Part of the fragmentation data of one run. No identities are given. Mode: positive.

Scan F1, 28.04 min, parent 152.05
strong (>30%): 152.048
medium (5-30%): 58.066 59.074
weak (<5%): 82.961

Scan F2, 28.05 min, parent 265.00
strong (>30%): 223.978 241.988 256.004

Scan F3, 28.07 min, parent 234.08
strong (>30%): 128.954 144.994 234.077
medium (5-30%): 88.022 89.987 112.074 149.060 205.123

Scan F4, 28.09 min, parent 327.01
strong (>30%): 98.985 174.993
medium (5-30%): 251.001
weak (<5%): 214.833 236.826 314.091

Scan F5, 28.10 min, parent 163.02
strong (>30%): 105.034 163.019
medium (5-30%): 70.928 93.012 123.053 129.025 139.019

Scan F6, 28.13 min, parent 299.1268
strong (>30%): 130.939 187.002
medium (5-30%): 153.015 243.066
weak (<5%): 178.780 212.873 235.089

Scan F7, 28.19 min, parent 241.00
strong (>30%): 213.993 223.977 232.004
medium (5-30%): 98.916

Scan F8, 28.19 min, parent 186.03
strong (>30%): 88.023 163.019 181.029
medium (5-30%): 83.087
weak (<5%): 130.939 139.019 145.008 164.022

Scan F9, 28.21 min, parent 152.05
strong (>30%): 152.048
medium (5-30%): 58.066 59.074

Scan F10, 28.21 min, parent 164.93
strong (>30%): 142.036 164.931
medium (5-30%): 62.983 119.020 160.046
weak (<5%): 72.010

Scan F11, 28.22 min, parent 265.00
strong (>30%): 223.978 241.988 256.004
weak (<5%): 196.967

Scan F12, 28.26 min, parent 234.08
strong (>30%): 128.954 144.994 234.077
medium (5-30%): 88.022 112.074 149.061 157.864 179.108 205.123
weak (<5%): 65.085 82.868 85.876 142.185

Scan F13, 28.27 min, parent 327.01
strong (>30%): 98.985 174.993
medium (5-30%): 251.002
weak (<5%): 59.969 189.921 205.847 307.999

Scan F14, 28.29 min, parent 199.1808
strong (>30%): 74.097 100.077 199.182
medium (5-30%): 69.071 111.118 175.986
weak (<5%): 72.045 116.973 157.975

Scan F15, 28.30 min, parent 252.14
strong (>30%): 98.985 104.108 241.989
medium (5-30%): 132.102 174.993 223.977
weak (<5%): 59.050 65.910 69.034 73.024 105.079 173.169 242.992

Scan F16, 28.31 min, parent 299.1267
strong (>30%): 130.939 187.002
medium (5-30%): 153.014 243.065
weak (<5%): 212.870 212.889 216.196 224.274 260.992

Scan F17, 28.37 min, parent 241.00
strong (>30%): 213.993 223.978 232.004
medium (5-30%): 184.020
weak (<5%): 70.055 83.934

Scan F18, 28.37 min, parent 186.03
strong (>30%): 88.023 163.019 181.029
weak (<5%): 83.086 128.954 130.939 139.018

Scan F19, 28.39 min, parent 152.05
strong (>30%): 152.048
medium (5-30%): 58.066 59.074
weak (<5%): 52.997 89.061 95.106

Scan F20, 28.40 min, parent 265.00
strong (>30%): 223.978 241.988 256.004
weak (<5%): 196.967

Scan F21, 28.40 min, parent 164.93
strong (>30%): 142.035 164.931
medium (5-30%): 62.983 119.020 160.046
weak (<5%): 64.921 124.025 137.030

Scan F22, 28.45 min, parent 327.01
strong (>30%): 98.985 174.993
medium (5-30%): 251.001
weak (<5%): 88.077 219.257 266.309

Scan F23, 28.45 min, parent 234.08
strong (>30%): 128.954 144.994 234.076
medium (5-30%): 74.875 88.022 112.074 125.036 125.154 149.059 179.108 205.122 226.773

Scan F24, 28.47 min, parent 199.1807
strong (>30%): 74.097 100.077 199.181
medium (5-30%): 69.071 111.117 175.986
weak (<5%): 157.976

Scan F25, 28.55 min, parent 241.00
strong (>30%): 213.993 223.978 232.004
medium (5-30%): 152.102
weak (<5%): 60.893

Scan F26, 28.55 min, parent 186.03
strong (>30%): 88.022 163.019 181.029
weak (<5%): 83.087 121.009 139.019 182.032

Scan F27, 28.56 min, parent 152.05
strong (>30%): 152.048
medium (5-30%): 58.066 59.074
weak (<5%): 84.073 88.086

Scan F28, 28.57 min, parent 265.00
strong (>30%): 223.978 241.988 256.004

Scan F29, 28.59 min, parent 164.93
strong (>30%): 142.035 164.931
medium (5-30%): 62.983 119.020 160.046
weak (<5%): 124.025

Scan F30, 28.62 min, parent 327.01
strong (>30%): 98.985 174.993
medium (5-30%): 251.000
weak (<5%): 202.139 296.712

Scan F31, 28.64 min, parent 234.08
strong (>30%): 128.954 144.993
medium (5-30%): 52.934 88.022 112.074 137.165 149.060 179.107 212.884

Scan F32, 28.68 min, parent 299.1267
strong (>30%): 130.939 187.002
medium (5-30%): 243.065
weak (<5%): 53.019 87.014 92.003

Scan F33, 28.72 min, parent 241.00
strong (>30%): 213.993 223.978 232.004
medium (5-30%): 102.993
weak (<5%): 50.949 90.928

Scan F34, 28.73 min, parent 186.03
strong (>30%): 88.023 163.019 181.029
weak (<5%): 83.086 121.009 130.939 139.019

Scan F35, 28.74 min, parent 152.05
strong (>30%): 152.048
medium (5-30%): 58.066 59.074
weak (<5%): 89.061

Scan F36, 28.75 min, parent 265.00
strong (>30%): 223.978 241.988
medium (5-30%): 256.004
weak (<5%): 196.967

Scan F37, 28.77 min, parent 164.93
strong (>30%): 142.036 164.931
medium (5-30%): 62.983 119.020 137.029
weak (<5%): 86.882 160.046

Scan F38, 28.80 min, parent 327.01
strong (>30%): 98.985 174.993
medium (5-30%): 251.001
weak (<5%): 112.127 291.099

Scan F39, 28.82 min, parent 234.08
strong (>30%): 128.954 144.993 234.077
medium (5-30%): 88.023 112.075 122.065 205.123 208.808

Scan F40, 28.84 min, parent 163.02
strong (>30%): 105.034 163.019
medium (5-30%): 75.963 112.881 121.009 135.081 136.950

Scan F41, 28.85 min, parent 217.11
strong (>30%): 155.071 173.081 217.107
medium (5-30%): 110.063 111.045 129.055

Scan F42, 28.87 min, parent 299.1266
strong (>30%): 130.939 187.002
medium (5-30%): 153.014 243.064

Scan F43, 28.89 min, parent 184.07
strong (>30%): 184.074
medium (5-30%): 86.097 125.000
weak (<5%): 60.082

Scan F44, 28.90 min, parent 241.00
strong (>30%): 213.993 223.977 232.004
medium (5-30%): 149.837

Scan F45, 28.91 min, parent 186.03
strong (>30%): 88.022 163.019 181.029
weak (<5%): 83.086 128.954 130.939 139.019 142.070 164.023

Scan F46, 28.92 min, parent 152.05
strong (>30%): 152.048
medium (5-30%): 58.066 59.074
weak (<5%): 79.093

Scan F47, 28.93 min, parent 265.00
strong (>30%): 223.978 241.988
medium (5-30%): 256.004
weak (<5%): 196.968

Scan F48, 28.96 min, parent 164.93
strong (>30%): 142.035 164.931
medium (5-30%): 62.983 119.019 137.030 160.046
weak (<5%): 102.056

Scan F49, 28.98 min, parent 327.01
strong (>30%): 98.985 174.993
medium (5-30%): 251.001
weak (<5%): 154.850 178.026

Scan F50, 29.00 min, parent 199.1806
strong (>30%): 74.097 199.181
medium (5-30%): 69.071 100.077 111.118 175.986
weak (<5%): 83.086 95.061 131.996 154.134

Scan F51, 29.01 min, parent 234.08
strong (>30%): 128.954 144.993 234.077
medium (5-30%): 50.992 88.022 112.074 133.002 149.060 179.108 205.124

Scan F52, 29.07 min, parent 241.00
strong (>30%): 213.993 223.977 232.003
medium (5-30%): 75.889 138.046 179.046
weak (<5%): 56.085

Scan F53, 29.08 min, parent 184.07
strong (>30%): 86.097 125.001
medium (5-30%): 60.082 130.051

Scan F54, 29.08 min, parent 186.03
strong (>30%): 88.022 163.019 181.029
weak (<5%): 83.086 130.939 139.019

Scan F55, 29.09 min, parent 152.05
strong (>30%): 152.048
medium (5-30%): 58.066 59.074
weak (<5%): 140.145

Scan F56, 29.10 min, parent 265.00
strong (>30%): 223.978 241.988 256.004

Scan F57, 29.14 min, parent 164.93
strong (>30%): 142.035 164.931
medium (5-30%): 62.983 119.020 124.025 160.046
weak (<5%): 119.086

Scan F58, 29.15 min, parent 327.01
strong (>30%): 98.985 174.993
medium (5-30%): 251.001
weak (<5%): 88.076 100.116 223.908 308.035

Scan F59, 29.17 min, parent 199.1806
strong (>30%): 74.097 100.076 199.181
medium (5-30%): 69.071 111.118 175.986
weak (<5%): 72.046 75.101 117.103 154.134

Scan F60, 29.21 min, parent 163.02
strong (>30%): 105.034 163.019
medium (5-30%): 53.892 139.018

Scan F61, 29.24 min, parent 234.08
strong (>30%): 128.954 144.993 234.077
medium (5-30%): 88.022 112.074 179.106 205.123

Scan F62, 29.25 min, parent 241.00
strong (>30%): 213.993 223.977 232.004

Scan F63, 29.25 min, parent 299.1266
strong (>30%): 130.939 187.002
medium (5-30%): 153.014 243.064
weak (<5%): 57.071 147.179 151.883 191.061 203.233 243.093 292.999

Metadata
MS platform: Q Exactive
Preparation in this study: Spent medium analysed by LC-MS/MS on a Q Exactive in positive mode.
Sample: method: Q Exactive, positive mode, LC-MS/MS; material: spent medium; run type: medium control; treatment: no bacteria (control)
Title: Avena isolates exudates uptake
